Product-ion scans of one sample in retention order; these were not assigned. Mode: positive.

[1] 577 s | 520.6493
vs over 50%: 502.299
s 20 to 50%: 184.036 503.298
m 5 to 20%: 504.288

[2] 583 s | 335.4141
vs over 50%: 195.111 221.100 237.177 317.241 319.165
s 20 to 50%: 185.032 225.008 226.991 276.900 278.882

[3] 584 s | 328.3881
vs over 50%: 215.022 313.120
s 20 to 50%: 228.054 314.126
m 5 to 20%: 191.037 215.950 257.066 270.032 284.078 296.030

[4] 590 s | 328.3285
vs over 50%: 215.021 313.153
s 20 to 50%: 284.078
m 5 to 20%: 228.070 232.094 246.050 270.102 296.063 310.249 314.111

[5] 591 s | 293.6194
vs over 50%: 223.051 275.136
s 20 to 50%: 179.087 183.062 247.133 257.171
m 5 to 20%: 193.122 229.139 274.075 276.117

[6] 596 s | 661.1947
vs over 50%: 325.124
s 20 to 50%: 359.149
m 5 to 20%: 326.129 360.177

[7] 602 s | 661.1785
vs over 50%: 325.134
s 20 to 50%: 359.172 501.024 642.262
m 5 to 20%: 326.127 502.025 624.272 641.166 643.197 644.205

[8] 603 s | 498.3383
vs over 50%: 480.370
s 20 to 50%: 481.332
m 5 to 20%: 236.117 478.393
w up to 5%: 479.390 482.371

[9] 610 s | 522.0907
vs over 50%: 184.082 433.263 504.339
s 20 to 50%: 434.291 505.225
m 5 to 20%: 327.207 405.147 417.186 461.330 502.332

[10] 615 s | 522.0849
vs over 50%: 504.334
s 20 to 50%: 184.052 433.275 505.297
m 5 to 20%: 417.308 434.292 461.259
w up to 5%: 367.073

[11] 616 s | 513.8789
vs over 50%: 370.194 496.223
s 20 to 50%: 494.198 497.198
m 5 to 20%: 358.130 359.116 371.207 372.146 373.137 495.182

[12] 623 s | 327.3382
vs over 50%: 199.044 231.073
s 20 to 50%: 131.060 230.115 295.095
m 5 to 20%: 191.100 200.048 229.056 232.044 313.142

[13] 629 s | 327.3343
vs over 50%: 199.043 231.053 295.086
s 20 to 50%: 131.148 191.074 230.078
m 5 to 20%: 184.215 186.154 212.913 298.983

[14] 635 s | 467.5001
vs over 50%: 265.165 389.272 448.243 449.229 450.168
s 20 to 50%: 188.133 225.129 348.215 390.276 451.253

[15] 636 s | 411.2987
vs over 50%: 269.143
s 20 to 50%: 223.140 270.107 323.179
m 5 to 20%: 233.136 251.117 305.152 309.146 324.184 393.223

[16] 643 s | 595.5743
vs over 50%: 469.220 509.206 510.284
s 20 to 50%: 243.102 271.088 331.171
m 5 to 20%: 287.121 375.124 523.226 577.259

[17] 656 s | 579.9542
vs over 50%: 411.215 465.208
s 20 to 50%: 377.221 466.235
m 5 to 20%: 225.048 297.102 378.270 412.278 413.282 517.114

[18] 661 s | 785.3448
vs over 50%: 523.299 615.321 707.336 725.333 767.319
s 20 to 50%: 337.159 414.937 415.263 749.352
m 5 to 20%: 616.280

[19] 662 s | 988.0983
vs over 50%: 573.223 873.396
s 20 to 50%: 459.178 785.425 801.438 874.387 927.464 969.523
m 5 to 20%: 574.249 802.423

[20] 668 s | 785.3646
vs over 50%: 581.339 669.276 767.275
s 20 to 50%: 337.204 395.278 413.211 523.356 599.326 707.338 725.378

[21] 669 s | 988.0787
vs over 50%: 573.257 801.383 873.417
s 20 to 50%: 459.202 574.273 785.379 874.432 927.483 969.489 985.548

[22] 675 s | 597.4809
vs over 50%: 369.193 437.281 537.308
s 20 to 50%: 377.233 438.241 538.290
m 5 to 20%: 370.226 493.371 539.319 578.263

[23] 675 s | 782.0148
vs over 50%: 613.286
s 20 to 50%: 385.226 605.313 614.267 721.393
m 5 to 20%: 419.262 437.257 553.323 606.350 722.372

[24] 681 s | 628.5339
vs over 50%: 486.160 610.277
s 20 to 50%: 230.033 468.177 487.192 592.241 611.222
m 5 to 20%: 488.210 593.285 612.314

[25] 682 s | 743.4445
vs over 50%: 523.294 725.334
s 20 to 50%: 337.176 665.374 683.266 726.337
m 5 to 20%: 524.325 539.267 557.216 707.319

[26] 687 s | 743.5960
vs over 50%: 523.221 725.332
s 20 to 50%: 337.125 355.201 521.201 524.244 557.198 665.330 724.535 726.389

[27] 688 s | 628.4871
vs over 50%: 610.262
s 20 to 50%: 486.179 592.223 609.184 611.301
m 5 to 20%: 230.061 310.166 591.212 594.220 612.205

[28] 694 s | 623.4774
vs over 50%: 419.199 455.235 508.231
s 20 to 50%: 395.207 420.195 453.258 507.215 563.277 606.173
m 5 to 20%: 454.280

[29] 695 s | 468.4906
vs over 50%: 368.353 466.491
s 20 to 50%: 311.282 312.383 326.337 451.251
m 5 to 20%: 313.376 327.339 335.120 452.331

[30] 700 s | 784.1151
vs over 50%: 581.291 669.331
s 20 to 50%: 395.215 411.220 582.341 597.348 670.296 765.461
m 5 to 20%: 483.235 599.341

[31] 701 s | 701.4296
vs over 50%: 683.324
s 20 to 50%: 355.186 497.267 523.268 684.349
m 5 to 20%: 329.152 337.169 354.758 372.826 665.281

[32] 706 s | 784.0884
vs over 50%: 581.346 669.336
s 20 to 50%: 395.283 597.315 599.332 670.336 763.486 765.405 766.361 781.401

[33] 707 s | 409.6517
vs over 50%: 267.172
s 20 to 50%: 268.148
m 5 to 20%: 193.127 213.127 249.152 269.151 391.283
w up to 5%: 265.132 295.160 321.214

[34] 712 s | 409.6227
vs over 50%: 267.170 391.274
s 20 to 50%: 268.197 392.241
m 5 to 20%: 171.072 249.134 265.088 285.135 321.147 339.236

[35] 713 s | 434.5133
vs over 50%: 161.070 204.056 229.075 242.026 283.117
s 20 to 50%: 228.050 243.049 298.075 326.171 352.154

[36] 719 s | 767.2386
vs over 50%: 563.311 599.339 651.311
s 20 to 50%: 395.258 413.255 564.363 597.359 600.329
m 5 to 20%: 598.349 652.307

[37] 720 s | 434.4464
vs over 50%: 228.035 242.082 283.083 417.287
s 20 to 50%: 203.988 228.960 284.064 298.092 326.181 415.193

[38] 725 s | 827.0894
vs over 50%: 623.343 711.342
s 20 to 50%: 437.287 624.336 639.316 641.310 712.372 765.429 807.468
m 5 to 20%: 767.476

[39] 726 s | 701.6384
vs over 50%: 683.270
s 20 to 50%: 523.226 684.345
m 5 to 20%: 337.237 355.176 497.369 515.037 524.207 665.310 682.326

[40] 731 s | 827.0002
vs over 50%: 623.306 711.314
s 20 to 50%: 437.254 639.362 641.346 712.364 765.432 767.426
m 5 to 20%: 581.353 807.424

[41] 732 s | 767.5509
vs over 50%: 563.334 597.317 599.300 651.322
s 20 to 50%: 395.262 413.237 564.333 598.260 600.324 652.297

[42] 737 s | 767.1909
vs over 50%: 563.304 597.291 651.341
s 20 to 50%: 411.235 413.242 564.273 598.320 599.278 652.302
m 5 to 20%: 395.237

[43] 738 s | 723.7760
vs over 50%: 313.279
m 5 to 20%: 314.274 369.202 555.342 556.321 563.313 705.573
w up to 5%: 395.273

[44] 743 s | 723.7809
vs over 50%: 313.282 369.238 555.285
s 20 to 50%: 556.353 563.306
m 5 to 20%: 314.299 395.203 553.282 564.366 705.496

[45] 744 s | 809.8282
vs over 50%: 605.323 641.355
s 20 to 50%: 413.266 437.258 606.297 642.326 749.468
m 5 to 20%: 419.208 581.381 750.445

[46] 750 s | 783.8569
vs over 50%: 597.317 623.309 723.448
s 20 to 50%: 369.244 377.261 437.260 598.329
m 5 to 20%: 537.278 624.358 724.470

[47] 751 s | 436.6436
vs over 50%: 242.045 283.104
s 20 to 50%: 204.055 227.010 227.989 229.056 269.030
m 5 to 20%: 215.064 268.090 375.115

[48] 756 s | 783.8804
vs over 50%: 597.318 623.339 723.398
s 20 to 50%: 437.218 598.332 624.300 724.392
m 5 to 20%: 369.209 377.186 537.270

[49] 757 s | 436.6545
vs over 50%: 228.037 242.033 283.109 298.332
s 20 to 50%: 161.043 204.024 229.047 269.081 297.115 338.158

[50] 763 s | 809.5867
vs over 50%: 605.324 641.339 693.336
s 20 to 50%: 413.293 437.282 606.365 639.369 642.332 694.315 749.415

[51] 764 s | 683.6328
vs over 50%: 505.275 523.239 665.312
s 20 to 50%: 337.164 355.116 497.195 506.068 664.375 666.404 666.696

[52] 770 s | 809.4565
vs over 50%: 605.315 639.334 693.352
s 20 to 50%: 437.283 606.307 640.357 641.320 694.324
m 5 to 20%: 525.243 642.342

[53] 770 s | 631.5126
vs over 50%: 423.219
s 20 to 50%: 441.219
m 5 to 20%: 327.159 331.013 332.000 395.228 424.186 442.211 599.216 600.232

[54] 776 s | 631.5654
vs over 50%: 423.198
s 20 to 50%: 441.194 599.203 600.251
m 5 to 20%: 424.180 442.211 603.258
w up to 5%: 391.217 425.171 455.217

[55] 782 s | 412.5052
vs over 50%: 215.042 228.060
s 20 to 50%: 191.052 229.013 270.077 271.102 284.114 354.174 397.230
m 5 to 20%: 340.152

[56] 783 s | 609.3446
vs over 50%: 305.152 359.180 577.190
s 20 to 50%: 273.119 327.131 345.217 545.211 546.246 578.168 592.231

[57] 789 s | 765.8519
vs over 50%: 597.302
s 20 to 50%: 598.333 605.279 705.433
m 5 to 20%: 369.219 419.290 437.243 537.273 606.297 706.447

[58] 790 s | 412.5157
vs over 50%: 215.022 228.064
s 20 to 50%: 229.066 284.097 354.219 380.204 393.275 395.265 397.215
m 5 to 20%: 216.075

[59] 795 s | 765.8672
vs over 50%: 597.304 605.288
s 20 to 50%: 369.211 598.292 705.466
m 5 to 20%: 419.233 437.240 537.347 606.375 706.418

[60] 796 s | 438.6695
vs over 50%: 204.026 215.023 228.024 229.056 242.047 280.123 283.098 370.220 421.296
s 20 to 50%: 420.217

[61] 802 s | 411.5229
vs over 50%: 285.154 287.167 341.199 393.246
s 20 to 50%: 215.094 267.191 269.093 315.209 394.281 395.351

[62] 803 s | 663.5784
vs over 50%: 439.237 607.302
s 20 to 50%: 440.225 551.300 661.373
m 5 to 20%: 459.185 608.266 644.362 645.304 646.342

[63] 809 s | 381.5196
vs over 50%: 267.053 296.303 336.835
s 20 to 50%: 143.116 175.115 313.147 364.116
m 5 to 20%: 188.177 253.052 285.303

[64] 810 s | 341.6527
vs over 50%: 109.109 111.150 285.269
s 20 to 50%: 123.137 137.173 267.250
m 5 to 20%: 149.162 151.187 201.160 286.264

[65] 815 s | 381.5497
vs over 50%: 296.188 338.984 341.110 363.254
s 20 to 50%: 215.107 227.119 301.179 362.349 364.268 367.053

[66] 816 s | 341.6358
vs over 50%: 123.078 155.160 186.143 285.285
s 20 to 50%: 103.106 135.040 137.170 185.023 199.059 267.202

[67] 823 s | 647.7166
vs over 50%: 441.273
s 20 to 50%: 385.206 442.268 591.362
m 5 to 20%: 235.075 291.110 329.184 347.162 386.212 592.362

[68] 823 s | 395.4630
vs over 50%: 311.237 377.283
s 20 to 50%: 251.187 269.189 293.207 312.210 378.285
m 5 to 20%: 294.226 307.206 325.249

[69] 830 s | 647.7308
vs over 50%: 441.246
s 20 to 50%: 385.191 442.292 591.307 592.347
m 5 to 20%: 234.991 291.110 329.172 347.164 386.180

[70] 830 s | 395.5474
vs over 50%: 311.241 377.292
s 20 to 50%: 251.179 269.163 378.302
m 5 to 20%: 271.171 293.212 307.195 312.141 325.247

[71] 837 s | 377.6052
vs over 50%: 293.193
s 20 to 50%: 251.179 253.146 294.181 297.232
m 5 to 20%: 213.122 227.171 283.214 307.252 335.233

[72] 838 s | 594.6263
vs over 50%: 216.030 376.133 379.264 576.302 578.285
s 20 to 50%: 201.000 380.266 470.197 577.317
m 5 to 20%: 377.110

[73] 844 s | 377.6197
vs over 50%: 293.179
s 20 to 50%: 251.139 253.173 297.236
m 5 to 20%: 183.131 213.120 269.164 283.274 294.227 307.283

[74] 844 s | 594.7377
vs over 50%: 576.307
s 20 to 50%: 577.277
m 5 to 20%: 216.029 558.443 578.250
w up to 5%: 336.279 376.087 452.257 470.168 566.291

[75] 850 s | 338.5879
vs over 50%: 303.271 321.288
m 5 to 20%: 111.130 135.136 149.120 163.191 226.203 240.208 304.243 322.292

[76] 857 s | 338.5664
vs over 50%: 303.309 321.291
m 5 to 20%: 135.178 149.175 163.168 177.215 240.251 254.305 304.310 322.330

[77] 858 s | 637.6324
vs over 50%: 507.261
s 20 to 50%: 359.113 508.280
m 5 to 20%: 283.239 509.293 618.400 619.323
w up to 5%: 311.289 621.136 621.351

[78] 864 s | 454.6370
vs over 50%: 215.046 228.044
s 20 to 50%: 191.058 229.055 284.127 340.180 396.280 422.308 439.257
m 5 to 20%: 271.098

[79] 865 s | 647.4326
vs over 50%: 645.339
m 5 to 20%: 441.267 442.273 527.330 528.355 583.262 591.378
w up to 5%: 385.188 464.331 584.214

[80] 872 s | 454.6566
vs over 50%: 230.061
s 20 to 50%: 215.020 228.007 412.218 422.280
m 5 to 20%: 191.070 204.036 229.026 266.275 439.286

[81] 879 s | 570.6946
vs over 50%: 242.064 509.271
s 20 to 50%: 228.053 420.288 434.218 441.163 446.226 488.292 502.251 510.350

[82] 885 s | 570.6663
vs over 50%: 228.031 242.070 284.134 330.152 434.263 502.323 509.263
s 20 to 50%: 227.077 312.154 331.170

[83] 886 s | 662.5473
vs over 50%: 207.086 487.295 607.275
s 20 to 50%: 455.327 551.288
m 5 to 20%: 381.049 382.169 488.364 532.191 642.376

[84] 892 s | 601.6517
vs over 50%: 471.253
s 20 to 50%: 277.130 472.264
m 5 to 20%: 203.097 245.042 582.234
w up to 5%: 229.015 322.113 359.129 473.283

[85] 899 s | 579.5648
vs over 50%: 296.098 299.117
s 20 to 50%: 297.093 324.120
m 5 to 20%: 228.088 242.085 298.092 300.142 560.373 562.265

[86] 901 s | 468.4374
vs over 50%: 466.303
s 20 to 50%: 215.049 228.054 230.145 239.122 368.169 450.314 451.271
m 5 to 20%: 229.100 256.104

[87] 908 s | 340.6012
vs over 50%: 102.134 200.204 214.249 228.232 242.241 256.293 270.241 284.307
s 20 to 50%: 186.207 298.287

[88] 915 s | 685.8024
vs over 50%: 358.116 403.062 429.401 482.428 504.006 556.334 600.865 630.243 647.299 669.398

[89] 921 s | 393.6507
vs over 50%: 268.151
s 20 to 50%: 267.180 269.151
m 5 to 20%: 199.079 213.164 227.222 251.199 270.148 309.221 335.233

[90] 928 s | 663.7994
vs over 50%: 551.290 607.333
s 20 to 50%: 552.274 608.282
m 5 to 20%: 495.251 553.252 609.299
w up to 5%: 496.259

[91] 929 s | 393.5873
vs over 50%: 268.167
s 20 to 50%: 267.126 269.156
m 5 to 20%: 199.130 211.126 251.172 270.216 291.152 309.174 335.313

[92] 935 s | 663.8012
vs over 50%: 551.332 607.333
s 20 to 50%: 552.295 608.297
m 5 to 20%: 495.276 609.304
w up to 5%: 496.326 553.279

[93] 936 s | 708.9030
vs over 50%: 663.433
s 20 to 50%: 607.390 664.331
m 5 to 20%: 608.359
w up to 5%: 665.331

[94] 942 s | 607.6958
vs over 50%: 327.130
m 5 to 20%: 328.157 386.169
w up to 5%: 326.181 368.196

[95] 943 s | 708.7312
vs over 50%: 663.406
s 20 to 50%: 607.321 664.362
m 5 to 20%: 608.327
w up to 5%: 530.505

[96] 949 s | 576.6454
vs over 50%: 216.029 358.101
s 20 to 50%: 200.999 452.206
m 5 to 20%: 359.090 361.281 451.203 453.195 548.251 561.255

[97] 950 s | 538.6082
vs over 50%: 229.045 242.044
s 20 to 50%: 228.032 243.091
m 5 to 20%: 230.062 256.114 257.070 368.163 410.245 452.309

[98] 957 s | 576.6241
vs over 50%: 216.039 358.086
s 20 to 50%: 201.060 359.099 452.155 453.179
m 5 to 20%: 361.177 451.171 548.230 561.277

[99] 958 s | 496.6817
vs over 50%: 215.023 228.051
s 20 to 50%: 229.026 242.060 284.080 396.255 438.302 481.354
m 5 to 20%: 424.262 464.303

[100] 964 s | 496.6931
vs over 50%: 215.022 228.031
s 20 to 50%: 191.041 229.035 242.066 283.148 284.092 340.163 438.255 481.313

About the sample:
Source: Fungi
MS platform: amaZon X
Preparation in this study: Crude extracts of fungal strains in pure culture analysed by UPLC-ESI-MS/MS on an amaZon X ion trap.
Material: crude extract of pure fungal culture
Setting: root endosphere isolate
Method: UPLC-ESI-MS/MS, amaZon X
Data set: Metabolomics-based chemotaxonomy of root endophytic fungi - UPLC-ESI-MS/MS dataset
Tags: Endophytes, Fungi
MassIVE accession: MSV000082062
